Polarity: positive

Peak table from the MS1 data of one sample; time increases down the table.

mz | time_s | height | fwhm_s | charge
514.317 | 325 | 4.4e3 | 4 | 1
301.075 | 325 | 3.0e3 | 5 | -
219.899 | 325 | 4.1e3 | 2 | -
790.562 | 325 | 4.1e3 | 4 | -
370.356 | 325 | 2.2e3 | 12 | -
414.756 | 325 | 2.1e3 | 41 | -
261.110 | 326 | 3.1e3 | 11 | -
247.894 | 326 | 2.5e3 | 8 | -
245.914 | 326 | 2.4e3 | 5 | -
362.173 | 327 | 6.7e3 | 3 | -
165.987 | 327 | 3.0e3 | 37 | -
217.104 | 327 | 2.8e3 | 4 | -
459.465 | 327 | 1.4e4 | 2 | -
238.109 | 327 | 1.2e4 | 3 | -
325.139 | 327 | 5.1e3 | 3 | 1
307.127 | 327 | 4.4e3 | 3 | -
159.076 | 327 | 4.2e3 | 3 | -
521.219 | 327 | 3.1e3 | 3 | 1
482.323 | 327 | 3.1e3 | 3 | 1
370.354 | 328 | 2.3e3 | 1 | -
503.886 | 328 | 2.0e3 | 5 | 2
272.936 | 328 | 9.1e3 | 3 | -
229.139 | 328 | 2.7e3 | 2 | -
168.026 | 329 | 3.5e3 | 9 | -
301.133 | 329 | 3.3e3 | 2 | -
337.234 | 329 | 4.8e3 | 5 | 1
247.891 | 329 | 2.5e3 | 10 | -
293.209 | 330 | 1.1e4 | 6 | -
395.325 | 330 | 6.9e3 | 3 | 1
226.145 | 330 | 4.6e3 | 4 | -
435.316 | 330 | 3.1e3 | 3 | 1
217.632 | 330 | 2.0e3 | 4 | -
370.295 | 330 | 7.0e3 | 3 | 1
435.323 | 330 | 3.1e3 | 3 | 1
457.229 | 330 | 4.9e3 | 3 | 1
316.055 | 331 | 1.3e4 | 1 | -
188.919 | 331 | 1.3e4 | 2 | -
318.878 | 331 | 1.1e4 | 1 | -
345.883 | 331 | 8.6e3 | 2 | -
231.908 | 331 | 6.8e3 | 35 | -
280.095 | 331 | 6.3e3 | 2 | -
77.039 | 331 | 3.1e3 | 1 | -
149.953 | 331 | 2.3e3 | 2 | -
217.104 | 331 | 2.8e3 | 6 | -
628.538 | 331 | 2.3e3 | 53 | -
288.920 | 331 | 2.2e3 | 5 | -
294.262 | 331 | 7.1e3 | 3 | -
326.208 | 331 | 3.3e3 | 3 | -
431.322 | 331 | 2.0e3 | 5 | -
372.207 | 332 | 3.1e3 | 4 | 1
274.968 | 332 | 2.6e3 | 5 | -
245.917 | 332 | 2.3e3 | 11 | -
147.038 | 332 | 2.2e3 | 3 | -
125.083 | 332 | 2.1e3 | 3 | -
606.551 | 332 | 2.3e3 | 11 | -
531.267 | 332 | 2.1e3 | 3 | -
272.936 | 333 | 9.5e3 | 16 | -
258.281 | 333 | 3.7e3 | 3 | -
242.285 | 333 | 2.2e3 | 4 | -
56.968 | 333 | 2.0e3 | 2 | -
318.302 | 333 | 1.0e4 | 3 | 1
219.899 | 333 | 4.0e3 | 7 | -
233.077 | 333 | 2.4e3 | 28 | -
577.519 | 333 | 2.2e3 | 58 | -
229.942 | 333 | 2.1e3 | 3 | -
168.024 | 334 | 3.1e3 | 71 | -
125.087 | 334 | 2.3e3 | 3 | -
217.107 | 334 | 2.9e3 | 3 | -
459.379 | 334 | 2.0e3 | 4 | 1
216.086 | 334 | 2.0e3 | 5 | -
261.110 | 335 | 2.9e3 | 5 | -
247.894 | 335 | 2.5e3 | 12 | -
260.925 | 335 | 3.6e3 | 49 | -
606.557 | 335 | 2.1e3 | 3 | -
125.085 | 336 | 2.3e3 | 3 | -
234.040 | 336 | 2.3e3 | 43 | -
786.608 | 336 | 2.3e3 | 2 | -
252.116 | 336 | 2.2e3 | 3 | -
382.317 | 337 | 1.3e4 | 3 | 1
375.214 | 337 | 3.8e3 | 3 | 1
215.927 | 337 | 2.3e3 | 2 | -
274.965 | 337 | 2.1e3 | 3 | -
175.133 | 337 | 6.8e3 | 3 | -
103.075 | 337 | 2.3e3 | 3 | -
273.958 | 337 | 3.9e3 | 4 | -
104.107 | 338 | 4.2e3 | 4 | -
204.893 | 338 | 2.1e3 | 4 | -
255.010 | 338 | 2.0e3 | 18 | -
321.129 | 338 | 4.7e3 | 4 | 1
253.629 | 338 | 2.8e3 | 3 | -
606.549 | 338 | 2.3e3 | 3 | -
437.195 | 339 | 3.6e3 | 8 | -
217.107 | 339 | 3.0e3 | 3 | -
245.917 | 339 | 2.3e3 | 2 | -
274.968 | 339 | 2.1e3 | 3 | -
146.980 | 339 | 2.6e3 | 6 | -
788.617 | 339 | 2.2e3 | 16 | -
396.310 | 339 | 5.9e3 | 3 | 1
125.083 | 340 | 2.5e3 | 4 | -
236.999 | 340 | 2.9e3 | 12 | -
379.290 | 340 | 2.5e3 | 4 | -
247.891 | 340 | 2.4e3 | 5 | -
606.557 | 340 | 2.4e3 | 5 | -
389.255 | 341 | 3.0e3 | 3 | -
229.942 | 341 | 2.2e3 | 4 | -
350.255 | 341 | 7.5e3 | 5 | 1
384.295 | 341 | 3.5e3 | 4 | 1
274.965 | 341 | 2.2e3 | 5 | -
282.907 | 341 | 4.5e3 | 5 | -
389.247 | 341 | 3.1e3 | 3 | -
184.987 | 342 | 4.0e3 | 3 | -
446.310 | 342 | 3.1e3 | 3 | -
216.086 | 342 | 2.1e3 | 6 | -
228.267 | 342 | 1.4e4 | 3 | -
603.531 | 342 | 3.7e3 | 27 | -
440.336 | 342 | 2.1e3 | 4 | -
204.888 | 342 | 2.1e3 | 29 | -
241.175 | 343 | 3.0e3 | 4 | -
316.321 | 343 | 2.0e3 | 3 | -
282.903 | 343 | 4.5e3 | 3 | -
165.991 | 344 | 2.6e3 | 2 | -
266.932 | 344 | 2.2e3 | 3 | -
284.295 | 344 | 4.6e3 | 3 | -
625.247 | 345 | 2.5e3 | 3 | -
322.268 | 345 | 2.5e3 | 4 | -
215.927 | 345 | 2.2e3 | 3 | -
300.290 | 345 | 6.6e3 | 3 | 1
441.209 | 345 | 2.6e3 | 3 | -
445.338 | 345 | 4.7e3 | 4 | 1
337.273 | 345 | 2.4e3 | 7 | -
204.891 | 345 | 2.1e3 | 12 | -
239.969 | 346 | 1.0e4 | 3 | -
788.612 | 346 | 3.0e3 | 10 | -
452.278 | 346 | 6.2e3 | 3 | 1
760.587 | 346 | 4.2e3 | 4 | 1
216.950 | 346 | 3.3e3 | 77 | -
229.945 | 346 | 2.2e3 | 7 | -
101.953 | 347 | 2.8e3 | 3 | -
245.917 | 347 | 2.4e3 | 8 | -
416.341 | 347 | 2.7e3 | 2 | 1
274.968 | 347 | 2.0e3 | 7 | -
261.110 | 347 | 3.0e3 | 19 | -
241.970 | 347 | 2.0e3 | 3 | -
299.896 | 347 | 2.0e3 | 16 | -
267.139 | 348 | 2.6e3 | 4 | -
282.903 | 348 | 4.3e3 | 2 | -
516.301 | 348 | 3.4e3 | 5 | 1
578.273 | 348 | 2.7e3 | 3 | 1
240.267 | 348 | 2.6e3 | 4 | -
478.291 | 348 | 5.7e3 | 7 | 1
516.307 | 348 | 4.0e3 | 5 | 1
578.279 | 348 | 2.4e3 | 5 | 1
223.990 | 348 | 2.2e3 | 26 | -
242.285 | 349 | 5.9e3 | 4 | -
628.537 | 349 | 2.4e3 | 31 | -
266.641 | 349 | 8.1e3 | 3 | 2
606.554 | 349 | 2.7e3 | 12 | -
234.040 | 349 | 2.5e3 | 11 | -
502.293 | 350 | 1.4e4 | 4 | 1
255.193 | 350 | 1.3e4 | 3 | -
603.537 | 350 | 3.5e3 | 26 | -
359.237 | 350 | 2.4e3 | 8 | -
270.625 | 350 | 2.0e3 | 3 | -
258.278 | 351 | 9.8e3 | 3 | 1
258.281 | 351 | 9.1e3 | 4 | 1
304.301 | 351 | 8.6e3 | 3 | 1
277.236 | 351 | 3.2e3 | 4 | -
272.936 | 351 | 9.0e3 | 10 | -
247.894 | 351 | 2.4e3 | 3 | -
321.262 | 352 | 1.2e4 | 3 | 1
236.999 | 352 | 3.0e3 | 8 | -
217.107 | 352 | 3.0e3 | 2 | -
325.197 | 352 | 2.9e3 | 4 | -
274.965 | 352 | 2.0e3 | 4 | -
527.131 | 352 | 1.1e4 | 3 | 1
229.945 | 352 | 2.2e3 | 3 | -
387.270 | 352 | 2.1e3 | 4 | -
256.299 | 352 | 5.1e3 | 4 | 1
233.077 | 353 | 2.4e3 | 13 | -
478.290 | 353 | 2.3e3 | 2 | -
284.295 | 354 | 4.1e3 | 3 | -
302.305 | 354 | 1.4e4 | 3 | 1
606.549 | 354 | 2.4e3 | 8 | -
279.647 | 355 | 4.2e3 | 3 | -
544.338 | 356 | 5.8e3 | 3 | 1
291.196 | 356 | 4.1e3 | 3 | -
354.282 | 356 | 3.1e3 | 24 | -
282.903 | 356 | 4.9e3 | 15 | -
266.929 | 356 | 2.3e3 | 3 | -
240.968 | 356 | 2.0e3 | 4 | -
788.618 | 357 | 2.7e3 | 10 | -
245.917 | 357 | 2.2e3 | 4 | -
272.933 | 357 | 8.8e3 | 3 | -
761.586 | 357 | 2.2e3 | 22 | -
229.139 | 357 | 3.3e3 | 29 | -
482.324 | 358 | 1.2e4 | 3 | 1
61.008 | 358 | 6.4e3 | 186 | -
260.641 | 358 | 2.4e3 | 3 | -
526.294 | 358 | 5.4e3 | 3 | 1
73.532 | 358 | 3.6e3 | 196 | -
